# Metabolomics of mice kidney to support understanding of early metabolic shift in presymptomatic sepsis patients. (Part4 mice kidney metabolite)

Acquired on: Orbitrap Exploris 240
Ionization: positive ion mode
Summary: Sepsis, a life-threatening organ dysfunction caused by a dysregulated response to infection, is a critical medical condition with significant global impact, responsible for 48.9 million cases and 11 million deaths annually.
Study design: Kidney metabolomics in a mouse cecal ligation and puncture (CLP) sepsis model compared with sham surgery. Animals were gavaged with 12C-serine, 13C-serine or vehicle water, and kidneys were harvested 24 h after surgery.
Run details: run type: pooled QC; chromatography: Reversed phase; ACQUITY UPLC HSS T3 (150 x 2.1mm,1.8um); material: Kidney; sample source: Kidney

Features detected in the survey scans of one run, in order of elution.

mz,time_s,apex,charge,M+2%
760.001,426,4.4e5,-,-
772.513,426,2.6e5,-,-
701.388,426,2.5e5,-,-
971.022,427,1.7e6,-,-
777.219,427,1.5e6,-,-
776.818,427,1.4e6,-,-
777.421,427,9.3e5,-,-
670.381,427,8.8e5,-,-
970.520,427,8.4e5,1,-
656.373,427,8.0e5,-,-
511.328,427,7.7e5,-,-
752.930,427,7.1e5,-,-
748.051,427,6.6e5,3,-
784.939,427,5.5e5,-,-
544.317,427,5.5e5,-,-
774.055,427,4.7e5,-,-
670.781,427,4.4e5,-,-
186.112,427,4.1e5,-,-
228.232,427,3.7e5,-,-
823.440,427,3.4e5,-,-
656.573,427,3.3e5,-,-
777.020,428,2.0e6,-,-
970.771,428,1.6e6,2,-
894.892,428,1.5e6,-,-
852.694,428,1.3e6,2,-
852.944,428,1.3e6,-,-
698.907,428,1.2e6,2,-
770.429,428,1.0e6,3,-
752.678,428,1.0e6,-,-
745.410,428,9.7e5,1,-
776.618,428,9.1e5,-,-
533.341,428,8.9e5,-,-
466.274,428,6.9e5,-,-
895.293,428,6.4e5,-,-
297.158,428,5.9e5,-,-
796.109,428,5.7e5,3,-
647.517,428,5.1e5,-,-
753.180,428,4.1e5,-,-
682.558,428,4.0e5,-,-
227.175,428,3.8e5,-,-
673.386,428,3.8e5,-,-
199.180,428,3.4e5,-,-
682.157,428,3.2e5,-,-
835.195,428,2.8e5,-,-
821.459,428,2.1e6,2,-
894.692,428,1.7e6,-,-
564.281,428,1.7e6,3,-
894.492,428,1.6e6,-,-
529.300,428,1.6e6,1,-
821.207,428,1.3e6,2,-
895.092,428,1.1e6,-,-
639.357,428,7.4e5,-,-
852.440,428,7.1e5,1,-
628.023,428,5.9e5,3,-
740.418,428,4.2e5,-,-
429.308,428,3.4e5,-,-
850.455,428,3.1e5,-,-
807.204,429,1.7e6,2,-
806.953,429,1.2e6,2,-
638.691,429,1.0e6,-,-
675.667,429,9.9e5,-,-
675.368,429,7.7e5,-,-
555.355,429,7.4e5,-,-
229.144,429,5.2e5,-,-
839.665,429,4.8e5,-,-
335.134,429,4.6e5,-,-
727.743,429,3.8e5,-,-
888.492,429,3.6e5,-,-
860.086,429,3.2e5,2,-
697.899,430,1.7e6,2,-
750.407,430,1.7e6,-,-
750.295,430,1.4e6,3,-
698.148,430,1.3e6,-,-
675.467,430,1.2e6,-,-
764.855,430,1.1e6,-,-
688.572,430,1.1e6,-,-
675.567,430,1.1e6,-,-
750.741,430,1.1e6,-,-
764.633,430,1.0e6,3,-
688.271,430,8.1e5,2,-
675.267,430,8.1e5,2,-
750.183,430,7.4e5,3,-
819.266,430,7.4e5,-,-
697.648,430,6.8e5,-,-
860.212,430,6.7e5,-,-
756.879,430,6.1e5,-,-
860.336,430,6.1e5,-,-
764.522,430,4.8e5,-,-
843.955,430,3.7e5,-,-
819.063,430,3.2e5,-,-
859.957,430,3.0e5,2,-
180.102,430,2.5e5,-,-
688.371,430,1.2e6,-,-
688.472,430,1.2e6,-,-
764.744,430,1.2e6,3,-
536.342,430,1.0e6,-,-
823.089,430,9.3e5,-,-
865.473,430,8.9e5,3,-
614.839,430,7.5e5,-,-
358.270,430,6.7e5,-,-
699.879,430,6.4e5,-,-
822.921,430,6.3e5,3,-
705.792,430,6.0e5,-,-
973.497,430,5.6e5,-,-
823.424,430,5.5e5,-,-
765.188,430,5.4e5,-,-
321.131,430,5.2e5,-,-
754.961,430,4.8e5,-,-
830.455,430,4.6e5,-,-
151.112,430,4.6e5,-,-
844.331,430,4.5e5,-,-
830.256,430,4.3e5,-,-
917.444,430,3.9e5,-,-
761.419,430,3.7e5,-,-
699.580,430,3.7e5,-,-
223.130,430,3.5e5,-,-
380.252,430,3.4e5,-,-
710.792,430,3.3e5,2,-
830.157,430,3.2e5,-,-
755.234,430,3.1e5,-,-
169.122,430,2.8e5,-,-
755.056,430,2.7e5,-,-
378.239,431,1.4e6,-,-
834.441,431,8.5e5,2,-
647.849,431,8.1e5,-,-
155.107,431,7.6e5,-,-
109.101,431,7.4e5,-,-
599.381,431,6.5e5,-,-
195.099,431,6.4e5,-,-
777.309,431,6.0e5,3,-
648.100,431,5.8e5,-,-
973.297,431,5.4e5,-,-
830.357,431,5.3e5,-,-
699.679,431,5.3e5,-,-
695.501,431,4.9e5,-,-
811.249,431,4.8e5,-,-
107.085,431,4.1e5,-,-
811.081,431,3.5e5,3,-
695.357,431,3.3e5,-,-
680.634,431,3.1e5,-,-
137.096,431,2.7e5,-,-
677.367,432,1.3e6,1,-
672.985,432,1.0e6,-,-
701.404,432,9.7e5,-,-
366.237,432,8.8e5,-,-
701.653,432,8.6e5,-,-
842.971,432,8.6e5,2,-
560.487,432,8.4e5,3,-
711.088,432,7.9e5,-,-
789.986,432,7.7e5,-,-
701.152,432,5.2e5,-,-
711.190,432,4.3e5,-,-
789.763,432,3.9e5,3,-
839.977,432,1.7e6,1,-
726.659,432,1.6e6,-,-
726.802,432,1.4e6,-,-
672.183,432,1.4e6,1,-
686.592,432,1.2e6,-,-
686.792,432,1.2e6,-,-
847.601,432,1.1e6,2,-
843.222,432,9.6e5,-,-
847.433,432,9.2e5,3,-
686.992,432,8.8e5,-,-
726.515,432,8.2e5,-,-
789.874,432,6.9e5,-,-
710.989,432,6.9e5,-,-
726.946,432,6.9e5,-,-
415.292,432,6.3e5,-,-
686.392,432,6.2e5,-,-
588.831,432,6.2e5,2,-
727.090,432,5.9e5,-,-
560.320,432,5.8e5,3,-
710.887,432,5.7e5,-,-
636.077,432,4.7e5,-,-
572.327,432,4.5e5,-,-
790.208,432,4.1e5,-,-
273.167,432,3.5e5,-,-
845.974,432,3.5e5,-,-
756.629,433,2.1e6,-,-
251.185,433,2.0e6,1,-
756.429,433,1.8e6,-,-
756.831,433,1.6e6,-,-
547.312,433,1.3e6,-,-
857.986,433,1.2e6,2,-
757.030,433,1.0e6,-,-
756.228,433,1.0e6,-,-
630.525,433,9.3e5,-,-
857.734,433,8.4e5,2,-
945.534,433,6.9e5,-,-
619.343,433,6.6e5,2,-
562.321,433,6.5e5,2,-
945.283,433,6.1e5,2,-
630.360,433,4.4e5,3,-
687.192,433,3.4e5,-,-
770.258,433,3.4e5,-,-
726.038,433,3.0e5,-,-
117.091,433,2.8e5,-,-
439.253,433,2.5e5,-,-
417.271,433,2.4e5,-,-
598.999,433,1.3e6,3,-
813.446,433,9.7e5,3,-
562.571,433,7.1e5,-,-
759.450,433,4.3e5,2,-
782.613,433,3.8e5,-,-
760.202,433,3.6e5,-,-
713.602,433,3.6e5,-,-
768.754,433,3.1e5,-,-
101.060,433,3.0e5,-,-
327.170,434,1.4e6,-,-
103.039,434,1.1e6,-,-
177.112,434,1.0e6,-,-
199.094,434,9.6e5,-,-
782.513,434,4.4e5,-,-
330.239,434,3.6e5,-,-
825.212,434,3.5e5,-,-
649.111,434,3.4e5,-,-
167.107,434,3.3e5,-,-
777.685,434,3.2e5,-,-
741.554,434,3.2e5,-,-
463.292,434,2.6e5,-,-
155.047,435,1.1e6,-,-
354.179,435,9.7e5,-,-
621.846,435,9.3e5,2,-
356.254,435,4.3e5,-,-
366.182,435,4.2e5,-,-
741.698,435,3.5e5,-,-
741.842,435,3.3e5,-,-
891.496,435,3.0e5,-,-
861.740,435,5.4e5,-,-
392.255,435,5.2e5,-,-
689.394,435,4.9e5,-,-
689.595,435,4.6e5,-,-
689.795,435,4.4e5,-,-
689.193,435,2.5e5,-,-
603.670,436,1.4e6,3,-
843.731,436,1.0e6,-,-
181.071,436,9.8e5,-,-
88.021,436,9.5e5,-,-
163.060,436,9.4e5,-,-
905.002,436,9.2e5,2,-
669.112,436,8.0e5,2,-
732.756,436,7.4e5,-,-
179.107,436,6.8e5,-,-
668.861,436,6.6e5,2,-
675.186,436,6.1e5,-,-
861.491,436,5.5e5,2,-
189.037,436,5.1e5,-,-
675.587,436,4.6e5,-,-
730.384,436,2.7e5,-,-
774.719,436,2.7e5,-,-
843.982,437,9.0e5,-,-
740.425,437,8.1e5,-,-
189.112,437,7.6e5,-,-
171.102,437,7.5e5,-,-
675.388,437,7.0e5,-,-
690.870,437,6.8e5,-,-
151.112,437,6.7e5,-,-
691.121,437,5.9e5,-,-
684.943,437,5.9e5,-,-
133.101,437,4.6e5,-,-
776.042,437,4.3e5,-,-
223.131,437,4.0e5,-,-
202.144,437,4.0e5,-,-
747.430,437,3.9e5,-,-
854.700,437,3.9e5,-,-
93.070,437,3.8e5,-,-
183.102,437,3.8e5,-,-
844.484,437,3.7e5,-,-
775.990,437,3.4e5,-,-
675.789,437,2.4e5,-,-
658.880,437,2.0e6,2,-
231.207,437,1.7e6,-,-
842.253,437,1.2e6,-,-
842.053,437,1.1e6,-,-
265.035,437,1.0e6,-,-
841.852,437,8.7e5,-,-
776.200,437,8.7e5,-,-
776.306,437,7.6e5,-,-
776.148,437,7.5e5,-,-
819.213,437,7.3e5,-,-
651.353,437,6.6e5,-,-
842.453,437,6.4e5,-,-
776.096,437,6.2e5,-,-
798.932,437,5.7e5,-,-
702.046,437,5.7e5,-,-
685.087,437,5.6e5,-,-
227.022,437,5.4e5,-,-
799.097,437,5.0e5,-,-
819.377,437,4.9e5,-,-
651.603,437,4.8e5,-,-
842.654,437,4.2e5,-,-
685.229,437,4.2e5,-,-
867.225,437,4.1e5,-,-
867.458,437,3.6e5,-,-
123.117,437,3.6e5,-,-
867.400,437,3.4e5,-,-
799.264,437,3.1e5,-,-
867.636,437,2.9e5,-,-
860.459,438,7.4e5,-,-
819.268,438,7.3e5,-,-
776.358,438,6.2e5,-,-
819.490,438,5.4e5,-,-
819.545,438,5.0e5,-,-
737.542,438,4.6e5,-,-
867.575,438,4.5e5,-,-
819.322,438,4.3e5,-,-
824.645,438,4.2e5,-,-
841.650,438,4.2e5,-,-
756.577,438,4.0e5,2,-
776.465,438,4.0e5,-,-
195.138,438,3.7e5,-,-
921.489,438,3.6e5,-,-
776.518,438,3.4e5,-,-
756.745,438,3.1e5,3,-
648.782,438,3.0e5,-,-
213.149,438,2.5e5,-,-
776.254,439,8.6e5,1,-
819.432,439,6.7e5,-,-
867.339,439,4.7e5,-,-
737.592,439,3.4e5,-,-
921.548,439,2.9e5,-,-
777.409,439,2.8e5,-,-
227.125,439,2.0e6,-,-
172.133,439,1.5e6,-,-
101.096,439,1.5e6,-,-
443.323,439,8.5e5,-,-
155.107,439,7.7e5,-,-
185.116,439,5.6e5,-,-
195.099,439,5.3e5,-,-
83.085,439,5.3e5,-,-
173.117,439,4.0e5,-,-
867.517,439,3.3e5,-,-
154.123,439,3.1e5,-,-
380.252,440,1.6e6,-,-
198.149,441,1.0e6,-,-
791.415,441,6.8e5,-,-
772.907,441,3.1e5,-,-
544.317,442,1.2e6,-,-
651.702,442,1.2e6,-,-
791.291,442,8.2e5,-,-
703.592,442,8.0e5,-,-
703.481,442,7.7e5,-,-
703.369,442,7.6e5,-,-
776.082,442,5.5e5,-,-
838.443,442,3.3e5,-,-
89.071,443,1.3e6,-,-
792.416,443,1.1e6,-,-
854.480,443,7.1e5,-,-
758.401,443,6.7e5,-,-
713.377,443,6.2e5,-,-
177.127,443,5.8e5,-,-
842.446,443,5.3e5,-,-
713.176,443,5.3e5,-,-
842.334,443,3.9e5,-,-
186.149,443,3.7e5,-,-
183.138,443,1.2e6,-,-
222.146,443,1.0e6,-,-
207.159,443,7.2e5,-,-
792.307,443,5.8e5,-,-
758.303,443,5.4e5,-,-
201.148,443,5.3e5,-,-
165.127,443,5.0e5,-,-
891.468,443,4.1e5,-,-
85.065,443,3.1e5,-,-
225.043,444,1.9e6,-,-
265.070,444,1.7e6,-,-
95.085,444,9.3e5,-,-
265.035,444,9.2e5,-,-
856.823,444,7.1e5,2,-
334.178,444,7.1e5,-,-
289.212,445,1.3e6,-,-
761.844,445,9.0e5,-,-
856.947,445,8.1e5,-,-
744.829,445,6.6e5,-,-
856.696,445,6.5e5,2,-
828.947,445,2.1e6,2,-
663.760,445,1.4e6,-,-
761.620,445,9.9e5,3,-
753.729,445,5.5e5,-,-
199.180,445,3.3e5,-,-
350.181,446,2.0e6,-,-
778.072,446,1.9e6,3,-
875.206,446,1.7e6,-,-
761.735,446,1.5e6,3,-
355.137,446,1.3e6,-,-
875.082,446,1.1e6,2,-
700.367,446,1.1e6,-,-
857.074,446,1.0e6,-,-
812.959,446,7.2e5,-,-
875.331,447,1.8e6,-,-
777.961,447,1.5e6,3,-
875.456,447,1.5e6,-,-
910.506,447,1.4e6,-,-
728.205,447,1.4e6,-,-
729.007,447,1.3e6,-,-
820.187,447,1.2e6,-,-
700.467,447,1.2e6,-,-
777.853,447,9.4e5,3,-
700.266,447,8.3e5,-,-
762.240,447,8.2e5,-,-
